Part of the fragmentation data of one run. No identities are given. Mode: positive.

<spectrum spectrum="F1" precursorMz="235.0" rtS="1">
<mz_array>235.0 230.9 218.9 216.9 215.0 200.9 198.9 194.9 176.9 169.0 158.9 85.0</mz_array>
<intensity_array>100 2 2 15 3 3 11 5 2 3 6 6</intensity_array>
</spectrum>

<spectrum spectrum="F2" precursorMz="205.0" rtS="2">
<mz_array>203.0 185.0 181.0 175.0 163.0 157.0 153.0 145.0 139.0 135.0 121.0 121.0 117.0 105.0 103.0 102.0 99.0 85.0</mz_array>
<intensity_array>4 16 7 55 19 17 9 31 9 19 11 9 46 8 22 3 31 100</intensity_array>
</spectrum>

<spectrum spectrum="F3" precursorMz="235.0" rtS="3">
<mz_array>235.0 216.9 215.0 198.9 197.0 175.0 169.0 158.9 130.9</mz_array>
<intensity_array>100 20 3 9 3 3 4 6 3</intensity_array>
</spectrum>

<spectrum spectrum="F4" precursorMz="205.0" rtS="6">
<mz_array>197.0 185.0 181.0 175.0 163.0 159.0 157.0 153.0 145.0 139.0 135.0 121.0 117.0 105.0 103.0 99.0 85.0</mz_array>
<intensity_array>3 19 9 55 19 7 14 9 17 9 21 7 18 4 25 32 100</intensity_array>
</spectrum>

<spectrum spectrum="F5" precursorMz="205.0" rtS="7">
<mz_array>200.9 185.0 181.0 175.0 163.0 159.0 157.0 153.0 145.0 139.0 135.0 121.0 121.0 117.0 103.0 99.0 85.0 57.0</mz_array>
<intensity_array>6 23 11 70 28 7 20 5 19 9 25 5 9 33 22 45 100 9</intensity_array>
</spectrum>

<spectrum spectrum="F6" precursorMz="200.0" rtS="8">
<mz_array>195.0 193.0 178.0 177.0 176.0 175.0 174.0 169.0 159.0 157.0 141.0 139.0 133.0 125.0 122.9 121.0 117.0 107.0</mz_array>
<intensity_array>30 7 4 69 9 100 11 4 24 29 12 19 7 5 4 8 7 8</intensity_array>
</spectrum>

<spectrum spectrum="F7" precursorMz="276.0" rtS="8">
<mz_array>259.0 254.0 253.0 237.0 236.0 235.0 234.0 232.9 230.9 222.9 216.9 198.9 195.0 176.9 158.9</mz_array>
<intensity_array>3 2 36 8 13 100 3 3 2 3 17 10 4 3 7</intensity_array>
</spectrum>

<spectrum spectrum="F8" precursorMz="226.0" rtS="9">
<mz_array>215.0 203.0 200.9 197.0 193.0 187.0 186.0 185.0 176.0 175.0 167.0 159.0 157.0 141.0 139.0 117.0 85.0</mz_array>
<intensity_array>7 5 5 7 4 4 7 85 9 100 11 11 36 4 11 5 11</intensity_array>
</spectrum>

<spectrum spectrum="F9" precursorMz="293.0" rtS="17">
<mz_array>277.0 269.9 260.0 259.0 253.0 250.9 244.9 241.0 239.9 235.0 234.9 234.0 199.0 176.9 158.9</mz_array>
<intensity_array>24 12 8 100 6 7 5 10 5 7 6 30 7 6 6</intensity_array>
</spectrum>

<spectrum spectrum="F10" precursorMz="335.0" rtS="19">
<mz_array>312.9 295.9 294.9 290.9 277.0 276.9 259.0 250.9 234.0 232.9 222.9 217.0 214.9 199.0 194.9 186.9 176.9 158.9</mz_array>
<intensity_array>39 11 40 11 33 12 100 60 14 27 19 12 14 17 12 13 12 15</intensity_array>
</spectrum>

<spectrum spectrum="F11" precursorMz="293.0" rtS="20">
<mz_array>278.0 277.9 277.0 270.9 269.9 260.9 260.0 259.0 251.9 250.9 242.0 241.0 235.0 234.0 216.0 199.0 158.9 85.0</mz_array>
<intensity_array>6 5 24 5 13 6 9 100 7 5 6 6 15 28 11 8 6 5</intensity_array>
</spectrum>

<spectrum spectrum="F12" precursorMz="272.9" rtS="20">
<mz_array>269.9 262.9 253.0 252.9 250.9 248.9 236.0 235.0 230.9 216.9 214.9 204.9 198.9 194.9 176.9 175.0 158.9 85.0</mz_array>
<intensity_array>3 2 33 3 3 3 3 100 4 16 2 2 13 6 7 2 7 5</intensity_array>
</spectrum>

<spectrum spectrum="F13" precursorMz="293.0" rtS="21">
<mz_array>277.0 270.9 270.4 269.9 260.0 259.0 258.9 250.9 239.9 235.0 234.0 230.9 222.9 195.0 192.9 176.9 174.9 85.0</mz_array>
<intensity_array>17 5 7 13 9 100 5 7 5 15 38 5 5 9 5 15 5 5</intensity_array>
</spectrum>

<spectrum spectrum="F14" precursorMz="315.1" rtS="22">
<mz_array>312.9 294.9 276.9 250.9 232.9 222.9 212.9 204.9 186.9 177.0 176.9 159.0 153.0 150.1 149.1 135.0 135.0 105.0</mz_array>
<intensity_array>12 18 7 9 12 4 4 5 5 7 4 4 6 12 100 6 5 37</intensity_array>
</spectrum>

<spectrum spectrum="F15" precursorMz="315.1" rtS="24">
<mz_array>312.9 295.9 294.9 267.0 250.9 232.9 230.9 204.9 194.9 177.0 176.9 159.0 153.0 150.1 149.1 135.0 105.0 99.0</mz_array>
<intensity_array>6 3 7 3 11 5 3 4 4 3 4 4 4 5 100 4 43 5</intensity_array>
</spectrum>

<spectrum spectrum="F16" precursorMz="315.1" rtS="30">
<mz_array>312.9 296.9 294.9 276.9 267.9 250.9 232.9 214.9 204.9 177.0 176.9 171.0 159.0 158.9 150.1 149.1 105.0 85.0</mz_array>
<intensity_array>8 4 12 5 3 5 5 3 3 3 5 4 6 3 9 100 32 4</intensity_array>
</spectrum>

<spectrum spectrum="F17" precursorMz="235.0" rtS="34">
<mz_array>235.0 217.9 216.9 198.9 193.9 176.9 175.0 169.9 169.0 158.9</mz_array>
<intensity_array>100 3 21 15 3 2 5 3 3 3</intensity_array>
</spectrum>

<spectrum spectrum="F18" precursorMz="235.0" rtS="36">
<mz_array>235.0 234.9 216.9 215.0 200.9 198.9 194.9 186.9 176.9 175.0 158.9 85.0</mz_array>
<intensity_array>100 4 17 5 3 9 3 3 3 4 4 5</intensity_array>
</spectrum>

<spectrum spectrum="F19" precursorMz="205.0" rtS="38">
<mz_array>203.0 200.9 197.0 193.0 185.0 181.0 175.0 163.0 157.0 153.0 145.0 139.0 135.0 121.0 117.0 103.0 99.0 85.0</mz_array>
<intensity_array>4 4 7 6 22 7 52 26 18 6 22 9 24 4 30 14 37 100</intensity_array>
</spectrum>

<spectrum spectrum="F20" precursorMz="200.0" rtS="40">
<mz_array>195.0 193.0 178.0 177.0 176.9 176.0 175.0 174.0 159.0 157.0 151.0 141.0 139.0 133.0 125.0 121.0 117.0 85.0</mz_array>
<intensity_array>38 6 6 94 5 9 100 6 35 34 6 14 17 8 6 8 5 5</intensity_array>
</spectrum>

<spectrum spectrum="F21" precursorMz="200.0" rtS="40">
<mz_array>200.0 195.0 193.0 179.0 177.0 175.0 174.0 169.0 159.0 157.0 141.0 139.0 135.0 133.0 125.0 121.0 117.0 107.0</mz_array>
<intensity_array>4 43 7 6 100 97 8 4 28 29 8 19 5 11 9 10 4 7</intensity_array>
</spectrum>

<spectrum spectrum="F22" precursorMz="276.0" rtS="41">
<mz_array>259.0 254.0 253.0 237.0 236.0 235.0 216.9 198.9 195.0 176.9 158.9 85.0</mz_array>
<intensity_array>4 2 29 5 10 100 18 9 2 5 4 3</intensity_array>
</spectrum>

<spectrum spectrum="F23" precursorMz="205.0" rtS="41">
<mz_array>202.0 193.0 185.0 181.0 175.0 163.0 159.0 157.0 153.0 145.0 139.0 135.0 121.0 117.0 105.0 103.0 99.0 85.0</mz_array>
<intensity_array>5 7 39 12 76 31 6 23 11 32 12 18 9 24 6 24 50 100</intensity_array>
</spectrum>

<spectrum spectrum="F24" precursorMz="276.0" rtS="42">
<mz_array>259.0 255.0 254.0 253.0 250.9 237.0 236.0 235.0 234.0 232.9 230.9 216.9 198.9 194.9 176.9 158.9</mz_array>
<intensity_array>2 3 3 30 2 4 9 100 3 3 2 21 7 5 4 4</intensity_array>
</spectrum>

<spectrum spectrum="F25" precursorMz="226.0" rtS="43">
<mz_array>215.0 203.0 200.9 193.0 186.0 185.0 177.0 176.0 175.0 167.0 163.0 159.0 157.0 141.0 139.0 121.0 85.0</mz_array>
<intensity_array>9 8 10 4 4 100 11 4 97 14 4 8 33 4 10 4 12</intensity_array>
</spectrum>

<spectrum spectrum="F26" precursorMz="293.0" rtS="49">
<mz_array>277.0 260.0 259.0 250.9 244.9 241.0 235.0 234.0 230.9 195.0 176.9 158.9</mz_array>
<intensity_array>22 12 100 7 6 10 9 29 10 6 6 10</intensity_array>
</spectrum>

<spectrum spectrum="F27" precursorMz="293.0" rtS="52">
<mz_array>277.0 269.9 260.9 260.0 259.0 250.9 235.0 234.0 232.9 219.0 199.0 192.9 158.9</mz_array>
<intensity_array>28 8 8 7 100 7 11 29 5 7 6 6 13</intensity_array>
</spectrum>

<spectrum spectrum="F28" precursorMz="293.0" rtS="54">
<mz_array>277.0 270.9 269.9 260.0 259.0 250.9 241.0 239.9 235.0 234.0 216.0 204.9 199.0 194.9 158.9 85.0</mz_array>
<intensity_array>21 5 9 7 100 9 8 5 5 35 5 4 9 7 9 6</intensity_array>
</spectrum>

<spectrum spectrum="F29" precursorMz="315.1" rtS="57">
<mz_array>312.9 294.9 276.9 260.9 258.9 250.9 232.9 222.9 214.9 186.9 177.0 159.0 150.1 149.1 135.0 117.0 106.0 105.0</mz_array>
<intensity_array>14 17 6 4 3 14 7 5 4 4 4 7 8 100 3 4 3 33</intensity_array>
</spectrum>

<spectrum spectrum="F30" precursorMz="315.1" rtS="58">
<mz_array>312.9 296.9 294.9 267.9 261.9 250.9 232.9 213.0 195.0 186.9 177.0 176.9 159.0 158.9 150.1 149.1 105.0 99.0</mz_array>
<intensity_array>17 4 10 4 4 5 7 4 4 5 9 6 6 7 6 100 44 4</intensity_array>
</spectrum>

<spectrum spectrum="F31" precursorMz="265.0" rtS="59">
<mz_array>265.0 253.0 245.9 244.9 235.0 230.9 216.9 198.9 181.0 163.0 153.0 145.0 135.0 117.0 102.0 99.0 85.0</mz_array>
<intensity_array>5 6 7 17 32 9 13 6 39 74 11 100 17 27 7 38 35</intensity_array>
</spectrum>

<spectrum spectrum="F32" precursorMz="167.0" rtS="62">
<mz_array>143.0 121.0 103.0 85.0</mz_array>
<intensity_array>6 13 35 100</intensity_array>
</spectrum>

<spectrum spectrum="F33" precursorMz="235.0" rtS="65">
<mz_array>235.0 216.9 200.9 198.9 197.0 195.0 185.0 158.9</mz_array>
<intensity_array>100 17 4 12 3 3 5 3</intensity_array>
</spectrum>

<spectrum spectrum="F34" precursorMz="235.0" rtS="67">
<mz_array>235.0 218.9 216.9 215.0 201.9 200.9 198.9 197.0 195.0 194.0 185.0 176.9 163.0 158.9 105.0 85.0</mz_array>
<intensity_array>100 3 19 5 3 4 11 5 3 6 3 7 3 6 6 5</intensity_array>
</spectrum>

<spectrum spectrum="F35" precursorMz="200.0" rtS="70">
<mz_array>195.0 193.0 179.0 177.0 176.0 175.0 174.0 160.0 159.0 157.0 151.0 151.0 141.0 139.0 135.0 125.0 121.0 107.0</mz_array>
<intensity_array>32 7 5 100 9 92 7 4 29 22 5 4 12 17 5 10 6 10</intensity_array>
</spectrum>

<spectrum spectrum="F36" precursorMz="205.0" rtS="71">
<mz_array>193.0 185.0 183.0 181.0 175.0 163.0 157.0 153.0 145.0 139.0 135.0 123.0 121.0 121.0 117.0 103.0 99.0 85.0</mz_array>
<intensity_array>6 24 8 5 54 16 24 14 22 17 18 5 5 4 30 26 42 100</intensity_array>
</spectrum>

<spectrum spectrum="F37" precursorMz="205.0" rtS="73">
<mz_array>193.0 185.0 181.0 175.0 163.0 159.0 157.0 153.0 145.0 139.0 135.0 125.0 121.0 121.0 117.0 103.0 99.0 85.0</mz_array>
<intensity_array>5 12 7 41 20 4 11 8 24 10 27 3 6 4 26 11 50 100</intensity_array>
</spectrum>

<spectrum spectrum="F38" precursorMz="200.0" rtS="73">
<mz_array>200.0 195.0 193.0 177.0 176.0 175.0 174.0 169.0 160.0 159.0 158.0 157.0 141.0 139.0 125.0 121.0 107.0 85.0</mz_array>
<intensity_array>4 26 4 65 8 100 4 4 4 23 4 23 14 18 5 6 8 3</intensity_array>
</spectrum>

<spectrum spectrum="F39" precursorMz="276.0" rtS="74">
<mz_array>259.0 253.0 248.9 237.0 236.0 235.0 234.0 218.9 216.9 198.9 194.9 176.9 158.9 85.0</mz_array>
<intensity_array>4 30 3 5 12 100 3 2 16 10 2 4 5 3</intensity_array>
</spectrum>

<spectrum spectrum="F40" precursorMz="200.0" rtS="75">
<mz_array>195.0 193.0 179.0 177.0 176.0 175.0 174.0 169.0 159.0 157.0 151.0 151.0 141.0 139.0 133.0 125.0 121.0 117.0</mz_array>
<intensity_array>46 10 4 100 9 96 10 4 45 23 5 5 15 14 7 9 6 6</intensity_array>
</spectrum>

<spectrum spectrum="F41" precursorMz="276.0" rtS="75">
<mz_array>259.0 255.0 254.0 253.0 250.9 237.0 236.0 235.0 234.0 232.9 222.9 216.9 212.9 198.9 194.9 176.9 158.9 85.0</mz_array>
<intensity_array>3 4 3 30 3 9 11 100 3 3 2 12 3 11 2 6 4 3</intensity_array>
</spectrum>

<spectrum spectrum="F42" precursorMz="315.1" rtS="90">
<mz_array>312.9 294.9 281.9 276.9 260.9 258.9 250.9 232.9 215.0 213.0 210.9 177.0 176.9 158.9 150.1 149.1 105.0 99.0</mz_array>
<intensity_array>12 21 3 4 6 5 12 9 4 5 4 4 3 3 13 100 43 4</intensity_array>
</spectrum>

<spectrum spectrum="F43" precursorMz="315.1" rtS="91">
<mz_array>312.9 294.9 276.9 250.9 232.9 213.0 212.9 195.0 177.0 176.9 159.0 150.1 149.1 149.0 117.0 105.0 99.0 85.0</mz_array>
<intensity_array>13 20 4 16 5 6 5 4 5 5 4 10 100 4 5 35 4 4</intensity_array>
</spectrum>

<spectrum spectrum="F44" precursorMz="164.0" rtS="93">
<mz_array>144.0 143.5 143.0 141.0 139.0 134.0 125.0 121.0 103.0 97.0 85.0 79.0</mz_array>
<intensity_array>5 4 42 9 6 24 6 7 10 4 100 5</intensity_array>
</spectrum>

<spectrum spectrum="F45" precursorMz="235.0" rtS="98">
<mz_array>235.0 216.9 215.0 198.9 194.9 180.9 176.9 169.0 158.9 157.0 85.0</mz_array>
<intensity_array>100 18 2 11 3 2 3 2 5 2 4</intensity_array>
</spectrum>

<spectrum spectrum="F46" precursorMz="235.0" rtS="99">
<mz_array>235.0 216.9 213.0 201.0 198.9 197.0 185.0 175.0 169.0 158.9 151.0 85.0</mz_array>
<intensity_array>100 18 2 4 10 2 5 2 3 4 2 5</intensity_array>
</spectrum>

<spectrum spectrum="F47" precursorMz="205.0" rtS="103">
<mz_array>193.9 185.0 181.0 175.0 163.0 162.0 157.0 153.0 145.0 141.0 139.0 135.0 123.0 121.0 117.0 103.0 99.0 85.0</mz_array>
<intensity_array>5 21 11 53 24 5 20 10 28 5 18 19 5 9 24 12 38 100</intensity_array>
</spectrum>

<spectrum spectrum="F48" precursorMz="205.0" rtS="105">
<mz_array>185.0 181.0 175.0 167.0 163.0 159.0 157.0 153.0 145.0 139.0 135.0 121.0 121.0 117.0 105.0 103.0 99.0 85.0</mz_array>
<intensity_array>17 12 57 5 20 6 23 14 22 10 24 9 6 46 8 27 53 100</intensity_array>
</spectrum>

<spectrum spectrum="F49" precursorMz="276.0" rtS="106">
<mz_array>259.0 255.0 254.0 253.0 250.9 237.0 236.0 235.0 234.9 234.0 222.9 216.9 198.9 195.0 176.9 171.0 158.9 85.0</mz_array>
<intensity_array>2 2 5 30 3 6 12 100 3 4 2 16 16 3 3 2 8 3</intensity_array>
</spectrum>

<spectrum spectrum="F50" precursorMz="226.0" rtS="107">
<mz_array>215.0 203.0 200.9 186.0 185.0 183.0 175.0 171.0 167.0 159.0 157.0 157.0 139.0 123.0 121.0 105.0 85.0</mz_array>
<intensity_array>9 7 21 5 82 5 100 5 9 7 24 4 8 5 4 6 7</intensity_array>
</spectrum>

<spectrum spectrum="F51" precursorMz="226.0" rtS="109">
<mz_array>203.0 200.9 197.0 193.0 185.0 184.0 177.0 175.0 167.0 163.0 159.0 157.0 154.9 139.0 135.0 85.0</mz_array>
<intensity_array>11 9 5 9 84 4 13 100 8 4 6 33 5 15 4 13</intensity_array>
</spectrum>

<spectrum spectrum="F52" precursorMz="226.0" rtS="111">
<mz_array>215.0 203.0 200.9 186.0 185.0 177.0 175.0 167.0 159.0 157.0 145.0 139.0 85.0</mz_array>
<intensity_array>10 7 4 4 70 5 100 12 8 23 5 20 8</intensity_array>
</spectrum>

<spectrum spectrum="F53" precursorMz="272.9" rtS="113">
<mz_array>267.0 253.0 250.9 248.9 235.0 232.9 222.9 221.9 216.9 214.9 198.9 194.9 186.9 176.9 158.9 85.0</mz_array>
<intensity_array>3 28 5 3 100 5 4 3 9 4 12 6 4 8 9 4</intensity_array>
</spectrum>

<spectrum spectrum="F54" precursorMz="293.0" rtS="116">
<mz_array>277.0 269.9 260.9 260.0 259.0 250.9 240.9 239.9 234.0 216.0 199.0 194.9 186.9 158.9</mz_array>
<intensity_array>21 13 5 12 100 10 6 8 23 7 6 6 7 7</intensity_array>
</spectrum>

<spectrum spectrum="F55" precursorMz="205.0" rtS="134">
<mz_array>193.0 185.0 181.0 175.0 167.0 163.0 159.0 157.0 153.0 145.0 139.0 135.0 121.0 121.0 117.0 103.0 99.0 85.0</mz_array>
<intensity_array>6 27 17 75 8 15 6 24 12 26 15 17 7 8 37 30 49 100</intensity_array>
</spectrum>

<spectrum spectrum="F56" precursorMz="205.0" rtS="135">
<mz_array>200.9 185.0 181.0 179.0 175.0 163.0 157.0 153.0 145.0 139.0 135.0 121.0 117.0 105.0 103.0 99.0 85.0</mz_array>
<intensity_array>9 28 14 5 64 11 22 15 24 9 36 11 34 8 28 56 100</intensity_array>
</spectrum>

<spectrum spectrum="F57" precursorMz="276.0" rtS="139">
<mz_array>259.0 255.0 254.0 253.0 250.9 236.9 236.0 235.0 234.0 222.9 216.9 198.9 194.9 186.9 176.9 158.9</mz_array>
<intensity_array>2 2 3 32 3 6 8 100 3 2 18 9 2 3 4 7</intensity_array>
</spectrum>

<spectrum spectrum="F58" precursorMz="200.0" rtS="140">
<mz_array>196.0 195.0 193.0 185.0 177.0 176.0 175.0 174.9 159.0 158.0 157.0 151.0 141.0 139.0 133.0 125.0 122.9 107.0</mz_array>
<intensity_array>5 29 9 4 67 5 100 5 32 3 25 6 10 7 5 7 4 10</intensity_array>
</spectrum>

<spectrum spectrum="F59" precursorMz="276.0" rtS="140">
<mz_array>267.0 259.0 255.0 254.0 253.0 250.9 248.9 237.0 236.0 235.0 232.9 217.9 216.9 198.9 195.0 176.9 158.9 85.0</mz_array>
<intensity_array>2 3 4 4 33 3 2 5 7 100 2 3 15 7 4 4 4 2</intensity_array>
</spectrum>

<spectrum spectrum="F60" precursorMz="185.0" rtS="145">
<mz_array>185.0 177.0 175.0 173.0 157.0 145.0 143.0 141.0 139.0 135.0 134.0 125.0 121.0 117.0 116.0 103.0 99.0 85.0</mz_array>
<intensity_array>9 7 98 12 31 11 56 9 18 11 50 9 9 9 9 20 21 100</intensity_array>
</spectrum>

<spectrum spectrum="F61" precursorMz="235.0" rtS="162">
<mz_array>235.0 218.9 216.9 203.0 198.9 197.0 191.9 185.0 176.9 175.0 158.9 85.0</mz_array>
<intensity_array>100 4 21 4 7 4 3 4 5 5 10 9</intensity_array>
</spectrum>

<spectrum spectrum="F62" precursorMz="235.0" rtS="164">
<mz_array>235.0 217.9 216.9 215.0 198.9 195.0 186.9 179.0 175.0 158.9 85.0</mz_array>
<intensity_array>100 4 15 6 18 3 4 3 4 8 5</intensity_array>
</spectrum>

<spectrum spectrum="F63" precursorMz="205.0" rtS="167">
<mz_array>197.0 193.0 185.0 181.0 175.0 163.0 159.0 157.0 153.0 145.0 139.0 139.0 135.0 121.0 117.0 103.0 99.0 85.0</mz_array>
<intensity_array>8 7 27 8 50 27 7 24 7 27 6 8 21 11 32 11 36 100</intensity_array>
</spectrum>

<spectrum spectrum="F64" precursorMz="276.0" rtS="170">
<mz_array>255.0 254.0 253.0 250.9 237.0 236.0 235.0 234.0 232.9 216.9 198.9 194.9 176.9 158.9 85.0</mz_array>
<intensity_array>3 4 38 2 8 11 100 2 2 19 12 2 4 4 2</intensity_array>
</spectrum>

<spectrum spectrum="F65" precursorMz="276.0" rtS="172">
<mz_array>259.0 254.0 253.0 250.9 237.0 236.0 235.0 234.9 216.9 198.9 176.9 158.9 85.0</mz_array>
<intensity_array>3 4 31 4 5 12 100 2 14 11 3 3 2</intensity_array>
</spectrum>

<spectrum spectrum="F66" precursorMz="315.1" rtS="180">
<mz_array>312.9 276.9 232.9 222.9 212.9 195.0 186.9 177.0 176.9 171.0 159.0 158.9 153.0 150.1 149.1 117.0 105.0 99.0</mz_array>
<intensity_array>5 4 5 6 3 3 4 7 4 6 4 5 3 13 100 4 37 9</intensity_array>
</spectrum>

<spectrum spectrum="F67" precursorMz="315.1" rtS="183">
<mz_array>314.9 312.9 294.9 272.9 267.9 250.9 232.9 213.0 195.0 186.9 177.0 159.0 153.0 150.1 149.1 105.0 99.0</mz_array>
<intensity_array>3 3 5 4 3 15 7 3 3 3 7 3 5 11 100 39 7</intensity_array>
</spectrum>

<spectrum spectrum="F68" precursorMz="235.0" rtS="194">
<mz_array>235.0 216.9 198.9 197.0 175.0 158.9</mz_array>
<intensity_array>100 25 20 5 6 5</intensity_array>
</spectrum>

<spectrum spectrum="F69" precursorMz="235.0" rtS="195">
<mz_array>235.0 216.9 201.0 198.9 197.0 195.0 175.0 158.9 85.0</mz_array>
<intensity_array>100 8 5 8 5 7 9 4 7</intensity_array>
</spectrum>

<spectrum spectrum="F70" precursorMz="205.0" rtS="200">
<mz_array>197.0 193.0 191.9 185.0 181.0 175.0 163.0 157.0 153.0 145.0 144.0 139.0 135.0 117.0 103.0 99.0 85.0</mz_array>
<intensity_array>7 5 4 13 15 45 13 18 14 21 6 6 22 21 16 33 100</intensity_array>
</spectrum>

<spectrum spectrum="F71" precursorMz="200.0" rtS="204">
<mz_array>195.0 193.0 179.0 178.0 177.0 176.0 175.0 171.0 169.0 159.0 157.0 156.0 141.0 139.0 125.0 123.0 107.0 97.0</mz_array>
<intensity_array>37 5 4 5 80 9 100 4 5 33 33 6 11 10 15 7 10 5</intensity_array>
</spectrum>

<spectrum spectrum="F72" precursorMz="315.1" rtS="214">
<mz_array>312.9 294.9 276.9 260.9 250.9 232.9 213.0 195.0 176.9 171.0 159.0 158.9 150.1 149.1 117.0 105.0 99.0 85.0</mz_array>
<intensity_array>6 7 4 4 11 6 4 4 6 4 4 10 13 100 5 41 9 5</intensity_array>
</spectrum>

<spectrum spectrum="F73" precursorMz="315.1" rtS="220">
<mz_array>312.9 294.9 260.9 250.9 214.9 213.0 195.0 177.0 159.0 158.9 153.0 150.1 149.1 135.0 135.0 117.0 105.0 99.0</mz_array>
<intensity_array>3 7 5 7 6 6 5 12 7 4 4 4 100 3 3 3 33 4</intensity_array>
</spectrum>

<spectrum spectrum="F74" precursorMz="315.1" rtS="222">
<mz_array>294.9 250.9 222.9 214.9 177.0 177.0 173.0 171.0 159.0 158.9 153.0 153.0 150.1 149.1 135.0 117.0 105.0 99.0</mz_array>
<intensity_array>10 8 4 5 12 5 5 7 11 4 6 7 8 100 5 5 49 10</intensity_array>
</spectrum>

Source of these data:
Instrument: maXis
Study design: Human fecal metabolomics study related to diabetes, with MZmine processed outputs.
Sample: method: maXis instrument, LC-MS; run type: blank
Data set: SEED Grants B0016 - - Fecal MZmine Outputs ONLY
